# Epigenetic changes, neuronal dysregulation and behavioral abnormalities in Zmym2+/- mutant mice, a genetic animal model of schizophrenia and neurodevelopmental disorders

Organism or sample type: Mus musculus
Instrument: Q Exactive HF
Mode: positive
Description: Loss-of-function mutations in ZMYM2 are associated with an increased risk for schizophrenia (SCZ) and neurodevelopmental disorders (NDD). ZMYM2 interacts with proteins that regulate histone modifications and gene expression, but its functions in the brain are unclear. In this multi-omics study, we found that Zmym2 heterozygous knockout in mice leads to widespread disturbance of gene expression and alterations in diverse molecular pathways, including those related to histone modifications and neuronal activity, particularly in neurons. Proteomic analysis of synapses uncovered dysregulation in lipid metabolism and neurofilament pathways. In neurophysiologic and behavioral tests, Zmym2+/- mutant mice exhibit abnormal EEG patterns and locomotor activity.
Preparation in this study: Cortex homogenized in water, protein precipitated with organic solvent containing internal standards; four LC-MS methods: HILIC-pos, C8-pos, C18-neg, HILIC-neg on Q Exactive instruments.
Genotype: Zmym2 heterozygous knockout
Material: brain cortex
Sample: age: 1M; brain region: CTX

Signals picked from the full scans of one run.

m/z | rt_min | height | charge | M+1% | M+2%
130.087 | 9.72 | 6.3e5 | - | - | -
191.139 | 9.72 | 4.4e5 | - | - | -
142.027 | 9.73 | 1.5e6 | - | - | -
124.087 | 9.73 | 1.2e6 | - | - | -
148.061 | 9.73 | 4.8e5 | - | - | -
146.165 | 9.73 | 3.2e5 | - | - | -
143.997 | 9.73 | 3.2e5 | - | - | -
100.076 | 9.74 | 1.9e6 | - | - | -
158.027 | 9.74 | 4.1e5 | - | - | -
125.987 | 9.75 | 2.6e6 | - | - | -
229.155 | 9.75 | 1.9e6 | 1 | 13 | -
196.170 | 9.75 | 9.4e5 | - | - | -
229.155 | 9.76 | 2.1e6 | 1 | 12 | 1
100.076 | 9.76 | 2.0e6 | - | - | -
191.139 | 9.76 | 9.1e5 | 1 | 8 | -
156.077 | 9.76 | 2.9e5 | - | - | -
198.185 | 9.77 | 1.6e6 | - | - | -
196.170 | 9.77 | 9.4e5 | - | - | -
148.061 | 9.77 | 4.7e5 | - | - | -
146.165 | 9.77 | 3.4e5 | - | - | -
100.076 | 9.78 | 2.0e6 | - | - | -
118.087 | 9.78 | 1.5e6 | - | - | -
84.960 | 9.79 | 6.4e5 | - | - | -
158.027 | 9.79 | 4.2e5 | - | - | -
118.087 | 9.79 | 1.4e6 | - | - | -
144.102 | 9.79 | 2.9e5 | - | - | -
124.087 | 9.80 | 1.1e6 | - | - | -
104.107 | 9.80 | 5.5e5 | - | - | -
148.061 | 9.80 | 4.7e5 | - | - | -
158.027 | 9.80 | 3.9e5 | - | - | -
125.987 | 9.81 | 2.4e6 | - | - | -
143.997 | 9.82 | 3.0e5 | - | - | -
100.076 | 9.82 | 2.0e6 | - | - | -
198.185 | 9.82 | 1.6e6 | - | - | -
74.097 | 9.82 | 1.4e6 | - | - | -
134.045 | 9.82 | 2.6e5 | 1 | 6 | -
196.170 | 9.82 | 8.8e5 | - | - | -
144.102 | 9.84 | 6.8e5 | 1 | 8 | -
118.065 | 9.84 | 2.4e5 | - | - | -
125.987 | 9.84 | 2.3e6 | - | - | -
148.061 | 9.84 | 4.5e5 | - | - | -
126.103 | 9.85 | 4.4e5 | - | - | -
203.150 | 9.85 | 3.5e5 | - | - | -
143.997 | 9.86 | 2.8e5 | - | - | -
123.056 | 9.87 | 2.6e5 | - | - | -
100.076 | 9.87 | 1.9e6 | - | - | -
148.061 | 9.87 | 4.3e5 | - | - | -
146.165 | 9.87 | 3.8e5 | - | - | -
158.027 | 9.88 | 4.4e5 | - | - | -
126.103 | 9.89 | 1.5e6 | - | - | -
196.170 | 9.89 | 9.6e5 | - | - | -
74.097 | 9.90 | 1.4e6 | - | - | -
132.077 | 9.90 | 2.2e6 | - | - | -
198.186 | 9.90 | 1.7e6 | - | - | -
126.103 | 9.91 | 1.8e6 | - | - | -
118.087 | 9.91 | 1.3e6 | - | - | -
124.087 | 9.91 | 1.1e6 | - | - | -
148.061 | 9.91 | 4.7e5 | - | - | -
100.076 | 9.91 | 2.0e6 | - | - | -
74.097 | 9.91 | 1.3e6 | - | - | -
216.086 | 9.92 | 4.2e5 | - | - | -
132.077 | 9.92 | 2.2e6 | - | - | -
143.997 | 9.92 | 2.7e5 | - | - | -
161.129 | 9.93 | 2.0e6 | 1 | 7 | -
146.165 | 9.93 | 3.9e5 | - | - | -
104.107 | 9.94 | 4.8e5 | - | - | -
148.061 | 9.94 | 4.2e5 | - | - | -
132.077 | 9.95 | 1.7e6 | - | - | -
118.087 | 9.95 | 1.2e6 | - | - | -
126.103 | 9.95 | 1.1e6 | - | - | -
161.129 | 9.96 | 1.9e6 | - | - | -
126.103 | 9.96 | 1.0e6 | - | - | -
74.097 | 9.97 | 1.3e6 | - | - | -
125.987 | 9.97 | 2.3e6 | - | - | -
100.076 | 9.97 | 2.1e6 | - | - | -
114.067 | 9.97 | 7.4e5 | - | - | -
104.071 | 9.97 | 4.2e5 | - | - | -
158.027 | 9.98 | 4.5e5 | - | - | -
122.072 | 9.98 | 2.6e5 | - | - | -
196.170 | 9.99 | 8.5e5 | - | - | -
132.077 | 10.00 | 1.9e6 | - | - | -
162.113 | 10.00 | 5.9e5 | - | - | -
122.072 | 10.00 | 6.1e5 | - | - | -
148.061 | 10.00 | 4.0e5 | - | - | -
123.056 | 10.00 | 2.4e5 | - | - | -
143.997 | 10.00 | 2.4e5 | - | - | -
158.027 | 10.01 | 4.5e5 | - | - | -
188.176 | 10.01 | 4.1e5 | - | - | -
118.065 | 10.01 | 2.5e5 | - | - | -
74.097 | 10.02 | 1.2e6 | - | - | -
227.114 | 10.03 | 2.0e6 | - | - | -
144.048 | 10.03 | 2.8e5 | 1 | 7 | -
125.987 | 10.04 | 2.0e6 | - | - | -
122.072 | 10.04 | 7.2e5 | 1 | 7 | -
146.165 | 10.04 | 3.7e5 | - | - | -
124.087 | 10.04 | 1.1e6 | - | - | -
148.061 | 10.04 | 4.1e5 | - | - | -
156.077 | 10.04 | 4.1e5 | - | - | -
100.076 | 10.05 | 2.0e6 | - | - | -
74.097 | 10.05 | 1.2e6 | - | - | -
196.170 | 10.05 | 9.3e5 | - | - | -
104.107 | 10.06 | 4.0e5 | - | - | -
100.076 | 10.06 | 2.0e6 | - | - | -
156.077 | 10.06 | 1.6e6 | - | - | -
74.097 | 10.07 | 1.4e6 | - | - | -
100.076 | 10.07 | 2.0e6 | - | - | -
124.087 | 10.07 | 1.0e6 | - | - | -
162.113 | 10.07 | 5.4e5 | - | - | -
132.077 | 10.08 | 2.5e6 | - | - | -
104.071 | 10.09 | 3.9e5 | - | - | -
157.081 | 10.09 | 3.1e5 | - | - | -
100.076 | 10.10 | 1.9e6 | - | - | -
148.061 | 10.11 | 3.8e5 | - | - | -
132.077 | 10.11 | 2.6e6 | - | - | -
188.176 | 10.11 | 2.6e6 | 1 | 9 | -
125.987 | 10.11 | 1.9e6 | - | - | -
198.185 | 10.11 | 1.7e6 | - | - | -
170.093 | 10.11 | 9.7e5 | 1 | 8 | -
196.170 | 10.11 | 9.5e5 | - | - | -
114.067 | 10.11 | 7.0e5 | - | - | -
110.071 | 10.11 | 4.9e5 | 1 | 6 | -
104.107 | 10.11 | 3.4e5 | - | - | -
223.119 | 10.11 | 3.4e5 | 1 | 11 | -
263.111 | 10.11 | 3.1e5 | 1 | 13 | -
279.085 | 10.11 | 3.1e5 | - | - | -
100.076 | 10.11 | 2.1e6 | - | - | -
216.086 | 10.13 | 4.3e5 | - | - | -
148.061 | 10.13 | 3.8e5 | - | - | -
124.087 | 10.13 | 1.0e6 | - | - | -
170.093 | 10.14 | 6.8e5 | - | - | -
84.960 | 10.14 | 4.3e5 | - | - | -
162.113 | 10.15 | 4.3e5 | - | - | -
104.071 | 10.15 | 3.7e5 | - | - | -
123.056 | 10.15 | 2.4e5 | - | - | -
74.097 | 10.15 | 1.1e6 | - | - | -
118.087 | 10.16 | 1.1e6 | - | - | -
148.061 | 10.17 | 4.0e5 | - | - | -
118.065 | 10.17 | 2.5e5 | - | - | -
125.987 | 10.19 | 1.8e6 | - | - | -
132.077 | 10.19 | 1.7e6 | - | - | -
114.066 | 10.19 | 6.4e5 | - | - | -
100.076 | 10.19 | 2.0e6 | - | - | -
124.087 | 10.19 | 9.7e5 | - | - | -
148.061 | 10.19 | 3.9e5 | - | - | -
161.129 | 10.19 | 1.1e6 | - | - | -
118.087 | 10.19 | 1.1e6 | - | - | -
74.097 | 10.20 | 1.2e6 | - | - | -
104.107 | 10.20 | 3.1e5 | - | - | -
114.067 | 10.22 | 7.1e5 | - | - | -
148.061 | 10.22 | 3.8e5 | - | - | -
74.097 | 10.23 | 1.2e6 | - | - | -
100.076 | 10.23 | 2.0e6 | - | - | -
118.065 | 10.23 | 2.5e5 | - | - | -
124.087 | 10.24 | 9.9e5 | - | - | -
74.097 | 10.25 | 1.3e6 | - | - | -
198.185 | 10.25 | 1.6e6 | 1 | 1 | -
132.077 | 10.25 | 1.3e6 | - | - | -
100.076 | 10.26 | 2.1e6 | - | - | -
231.116 | 10.26 | 5.2e5 | - | - | -
144.102 | 10.26 | 1.5e6 | 1 | 8 | -
118.087 | 10.26 | 1.1e6 | - | - | -
196.170 | 10.26 | 9.9e5 | - | - | -
104.071 | 10.27 | 3.4e5 | - | - | -
144.102 | 10.28 | 1.3e6 | - | - | -
118.065 | 10.28 | 2.5e5 | - | - | -
148.061 | 10.29 | 3.8e5 | - | - | -
162.113 | 10.30 | 3.3e5 | - | - | -
144.982 | 10.30 | 2.4e5 | - | - | -
100.076 | 10.31 | 1.9e6 | - | - | -
125.987 | 10.31 | 1.7e6 | - | - | -
124.087 | 10.31 | 9.7e5 | - | - | -
148.060 | 10.31 | 3.7e5 | - | - | -
123.056 | 10.31 | 2.5e5 | - | - | -
100.076 | 10.32 | 2.0e6 | - | - | -
175.119 | 10.32 | 3.4e5 | - | - | -
132.077 | 10.33 | 1.2e6 | - | - | -
74.096 | 10.33 | 1.2e6 | - | - | -
114.066 | 10.33 | 6.9e5 | - | - | -
148.060 | 10.33 | 3.6e5 | - | - | -
104.071 | 10.33 | 3.5e5 | - | - | -
142.027 | 10.34 | 4.7e5 | - | - | -
118.065 | 10.34 | 2.5e5 | - | - | -
74.096 | 10.34 | 1.2e6 | - | - | -
162.132 | 10.34 | 2.8e5 | - | - | -
74.097 | 10.35 | 1.1e6 | - | - | -
196.170 | 10.36 | 9.1e5 | - | - | -
146.165 | 10.36 | 5.2e5 | - | - | -
125.987 | 10.37 | 1.7e6 | - | - | -
162.132 | 10.38 | 2.8e5 | - | - | -
74.096 | 10.38 | 1.2e6 | - | - | -
124.087 | 10.38 | 1.0e6 | - | - | -
241.155 | 10.38 | 2.9e6 | 1 | 13 | -
100.076 | 10.38 | 1.9e6 | - | - | -
247.167 | 10.38 | 1.6e6 | - | - | -
114.066 | 10.38 | 7.0e5 | - | - | -
158.027 | 10.39 | 4.8e5 | - | - | -
118.065 | 10.39 | 2.8e5 | - | - | -
74.097 | 10.41 | 1.2e6 | - | - | -
123.056 | 10.41 | 2.4e5 | - | - | -
196.170 | 10.42 | 9.2e5 | - | - | -
118.087 | 10.43 | 1.0e6 | - | - | -
100.076 | 10.43 | 2.0e6 | - | - | -
198.185 | 10.43 | 1.6e6 | 1 | 14 | 1
132.077 | 10.43 | 1.1e6 | - | - | -
399.144 | 10.44 | 1.0e6 | 1 | 17 | 5
146.165 | 10.45 | 5.8e5 | - | - | -
198.185 | 10.46 | 1.6e6 | 1 | 13 | -
114.066 | 10.46 | 6.0e5 | - | - | -
196.170 | 10.47 | 8.6e5 | - | - | -
148.061 | 10.48 | 3.5e5 | - | - | -
123.056 | 10.48 | 2.4e5 | - | - | -
125.987 | 10.48 | 1.6e6 | - | - | -
247.167 | 10.48 | 1.6e6 | - | - | -
74.097 | 10.48 | 1.1e6 | - | - | -
146.165 | 10.48 | 6.3e5 | - | - | -
158.027 | 10.49 | 4.5e5 | - | - | -
196.170 | 10.51 | 9.4e5 | - | - | -
175.119 | 10.51 | 3.1e5 | - | - | -
124.087 | 10.53 | 9.5e5 | - | - | -
198.185 | 10.53 | 1.7e6 | 1 | 14 | 1
125.987 | 10.53 | 1.5e6 | - | - | -
161.129 | 10.53 | 9.8e5 | - | - | -
196.170 | 10.53 | 9.4e5 | - | - | -
100.076 | 10.54 | 2.1e6 | - | - | -
175.144 | 10.55 | 1.4e6 | 1 | 9 | -
114.067 | 10.55 | 6.8e5 | - | - | -
104.071 | 10.55 | 3.3e5 | - | - | -
247.166 | 10.56 | 1.7e6 | - | - | -
124.087 | 10.56 | 9.8e5 | - | - | -
148.061 | 10.56 | 3.4e5 | - | - | -
252.144 | 10.56 | 3.2e5 | 1 | 12 | -
175.119 | 10.56 | 3.0e5 | - | - | -
118.065 | 10.56 | 2.5e5 | - | - | -
123.056 | 10.56 | 2.5e5 | - | - | -
74.097 | 10.56 | 1.2e6 | - | - | -
142.027 | 10.56 | 3.8e5 | - | - | -
229.155 | 10.57 | 9.9e5 | 1 | 13 | -
196.170 | 10.57 | 9.3e5 | - | - | -
125.987 | 10.58 | 1.5e6 | - | - | -
148.061 | 10.59 | 3.0e5 | - | - | -
118.087 | 10.59 | 1.0e6 | - | - | -
198.124 | 10.60 | 3.9e5 | 1 | 9 | -
74.097 | 10.61 | 1.1e6 | - | - | -
146.165 | 10.61 | 8.1e5 | - | - | -
74.096 | 10.62 | 1.0e6 | - | - | -
142.026 | 10.62 | 3.7e5 | - | - | -
258.110 | 10.62 | 2.9e5 | - | - | -
118.065 | 10.62 | 2.4e5 | - | - | -
113.107 | 10.63 | 8.2e5 | - | - | -
146.165 | 10.63 | 9.1e5 | - | - | -
161.129 | 10.64 | 6.9e5 | - | - | -
114.066 | 10.64 | 6.6e5 | - | - | -
113.107 | 10.64 | 1.8e6 | - | - | -
118.086 | 10.64 | 1.0e6 | - | - | -
167.013 | 10.66 | 7.9e5 | - | - | -
175.119 | 10.66 | 3.2e5 | - | - | -
113.107 | 10.67 | 2.7e6 | 1 | 7 | -
161.129 | 10.67 | 1.1e6 | - | - | -
74.096 | 10.68 | 1.1e6 | - | - | -
196.170 | 10.68 | 9.5e5 | - | - | -
124.087 | 10.68 | 8.7e5 | - | - | -
231.116 | 10.68 | 5.2e5 | - | - | -
175.119 | 10.68 | 3.4e5 | - | - | -
132.077 | 10.68 | 1.6e6 | - | - | -
158.027 | 10.68 | 4.5e5 | - | - | -
118.087 | 10.69 | 1.1e6 | - | - | -
167.013 | 10.69 | 9.2e5 | - | - | -
118.065 | 10.69 | 2.6e5 | - | - | -
104.071 | 10.69 | 3.7e5 | - | - | -
241.155 | 10.70 | 2.3e6 | - | - | -
104.107 | 10.70 | 2.2e6 | - | - | -
247.167 | 10.70 | 1.8e6 | - | - | -
114.066 | 10.70 | 8.5e5 | - | - | -
258.099 | 10.70 | 5.0e5 | - | - | -
277.083 | 10.70 | 3.1e5 | - | - | -
298.064 | 10.70 | 3.0e5 | - | - | -
258.094 | 10.70 | 2.5e5 | - | - | -
74.096 | 10.72 | 1.2e6 | - | - | -
231.116 | 10.72 | 5.9e5 | - | - | -
405.635 | 10.72 | 2.4e5 | - | - | -
167.013 | 10.72 | 9.7e5 | - | - | -
124.087 | 10.72 | 9.3e5 | 1 | 10 | -
259.107 | 10.72 | 6.5e5 | - | - | -
184.073 | 10.72 | 3.6e5 | 1 | 8 | -
104.107 | 10.73 | 2.3e6 | 1 | 5 | -
125.987 | 10.73 | 1.5e6 | - | - | -
553.169 | 10.73 | 8.9e5 | 1 | 15 | 7
125.000 | 10.73 | 3.7e5 | - | - | -
148.061 | 10.73 | 3.3e5 | - | - | -
199.189 | 10.73 | 2.8e5 | - | - | -
158.027 | 10.73 | 5.3e5 | 1 | 11 | -
84.960 | 10.74 | 3.6e5 | - | - | -
196.170 | 10.75 | 1.0e6 | - | - | -
100.076 | 10.75 | 2.1e6 | - | - | -
198.185 | 10.75 | 1.7e6 | - | - | -
114.066 | 10.76 | 8.7e5 | - | - | -
104.107 | 10.76 | 1.8e6 | - | - | -
241.130 | 10.76 | 5.1e5 | 1 | 13 | -
104.071 | 10.76 | 3.6e5 | - | - | -
84.044 | 10.76 | 2.5e5 | - | - | -
132.077 | 10.76 | 1.6e6 | - | - | -
216.085 | 10.77 | 5.0e5 | - | - | -
104.107 | 10.78 | 1.3e6 | - | - | -
100.076 | 10.78 | 2.0e6 | - | - | -
125.987 | 10.78 | 1.4e6 | - | - | -
161.129 | 10.78 | 8.0e5 | - | - | -
158.027 | 10.79 | 4.6e5 | - | - | -
196.170 | 10.80 | 9.3e5 | - | - | -
146.165 | 10.81 | 2.7e6 | - | - | -
175.119 | 10.81 | 3.2e5 | - | - | -
125.987 | 10.81 | 1.4e6 | - | - | -
158.027 | 10.81 | 4.6e5 | - | - | -
114.067 | 10.83 | 6.2e5 | - | - | -
233.150 | 10.83 | 3.3e5 | - | - | -
142.026 | 10.83 | 3.2e5 | - | - | -
104.071 | 10.83 | 2.9e5 | - | - | -
100.076 | 10.84 | 1.9e6 | - | - | -
74.096 | 10.85 | 1.1e6 | - | - | -
100.076 | 10.86 | 2.0e6 | - | - | -
118.086 | 10.86 | 1.1e6 | - | - | -
233.150 | 10.86 | 7.7e5 | 1 | 10 | -
114.066 | 10.86 | 6.8e5 | - | - | -
74.096 | 10.86 | 1.1e6 | - | - | -
123.056 | 10.86 | 2.5e5 | - | - | -
161.129 | 10.87 | 4.2e5 | - | - | -
196.170 | 10.87 | 9.2e5 | - | - | -
125.987 | 10.88 | 1.4e6 | - | - | -
255.145 | 10.88 | 4.8e5 | - | - | -
84.960 | 10.88 | 3.4e5 | - | - | -
100.076 | 10.89 | 1.9e6 | - | - | -
124.087 | 10.89 | 8.1e5 | - | - | -
148.060 | 10.89 | 2.8e5 | - | - | -
241.155 | 10.90 | 4.4e5 | - | - | -
100.076 | 10.90 | 1.9e6 | - | - | -
118.087 | 10.91 | 9.4e5 | - | - | -
196.170 | 10.91 | 9.3e5 | - | - | -
100.076 | 10.92 | 1.9e6 | - | - | -
118.086 | 10.92 | 9.4e5 | - | - | -
124.087 | 10.92 | 8.3e5 | - | - | -
114.066 | 10.92 | 5.5e5 | - | - | -
148.060 | 10.92 | 2.8e5 | - | - | -
123.056 | 10.92 | 2.5e5 | - | - | -
216.085 | 10.93 | 4.5e5 | - | - | -
198.185 | 10.94 | 1.6e6 | - | - | -
148.060 | 10.94 | 2.8e5 | - | - | -
118.065 | 10.94 | 2.4e5 | - | - | -
142.027 | 10.94 | 3.0e5 | - | - | -
198.185 | 10.95 | 1.5e6 | - | - | -
258.110 | 10.95 | 9.9e5 | - | - | -
124.087 | 10.95 | 8.2e5 | - | - | -
74.096 | 10.96 | 1.0e6 | - | - | -
196.170 | 10.96 | 8.7e5 | - | - | -
231.116 | 10.96 | 5.3e5 | - | - | -
158.027 | 10.96 | 4.9e5 | - | - | -
148.060 | 10.96 | 2.8e5 | - | - | -
74.096 | 10.96 | 1.1e6 | - | - | -
148.060 | 10.98 | 2.7e5 | - | - | -
118.065 | 10.98 | 2.5e5 | - | - | -
100.076 | 10.99 | 2.1e6 | - | - | -
247.167 | 10.99 | 1.4e6 | - | - | -
118.087 | 10.99 | 1.0e6 | - | - | -
196.170 | 10.99 | 9.4e5 | - | - | -
124.087 | 10.99 | 9.1e5 | - | - | -
258.110 | 10.99 | 9.0e5 | - | - | -
167.013 | 10.99 | 8.7e5 | - | - | -
114.067 | 10.99 | 8.2e5 | - | - | -
132.077 | 10.99 | 7.3e5 | - | - | -
118.065 | 11.00 | 2.6e5 | - | - | -
129.139 | 11.00 | 3.8e5 | - | - | -
84.960 | 11.00 | 3.4e5 | - | - | -
125.987 | 11.02 | 1.3e6 | - | - | -
104.071 | 11.02 | 2.9e5 | - | - | -
142.027 | 11.02 | 2.8e5 | - | - | -
100.076 | 11.02 | 2.0e6 | - | - | -
198.185 | 11.02 | 1.6e6 | - | - | -
74.096 | 11.02 | 1.1e6 | - | - | -
114.066 | 11.02 | 6.4e5 | - | - | -
148.060 | 11.02 | 2.8e5 | - | - | -
125.987 | 11.03 | 1.3e6 | - | - | -
118.065 | 11.03 | 2.5e5 | - | - | -
158.027 | 11.04 | 4.6e5 | - | - | -
74.096 | 11.06 | 1.1e6 | - | - | -
118.087 | 11.06 | 9.7e5 | - | - | -
246.181 | 11.08 | 9.7e5 | - | - | -
231.116 | 11.08 | 5.6e5 | - | - | -
74.097 | 11.09 | 1.1e6 | - | - | -
118.087 | 11.09 | 9.7e5 | - | - | -
129.139 | 11.09 | 4.1e5 | - | - | -
148.060 | 11.09 | 2.6e5 | - | - | -
142.027 | 11.10 | 2.7e5 | - | - | -
125.987 | 11.10 | 1.3e6 | - | - | -
104.071 | 11.10 | 2.7e5 | - | - | -
196.170 | 11.11 | 9.1e5 | - | - | -
114.067 | 11.11 | 6.9e5 | - | - | -
118.087 | 11.12 | 1.0e6 | - | - | -
74.097 | 11.12 | 1.1e6 | - | - | -
118.065 | 11.12 | 2.7e5 | - | - | -
246.181 | 11.13 | 2.5e6 | 1 | 12 | 1
100.076 | 11.13 | 2.0e6 | - | - | -
196.170 | 11.13 | 9.6e5 | - | - | -
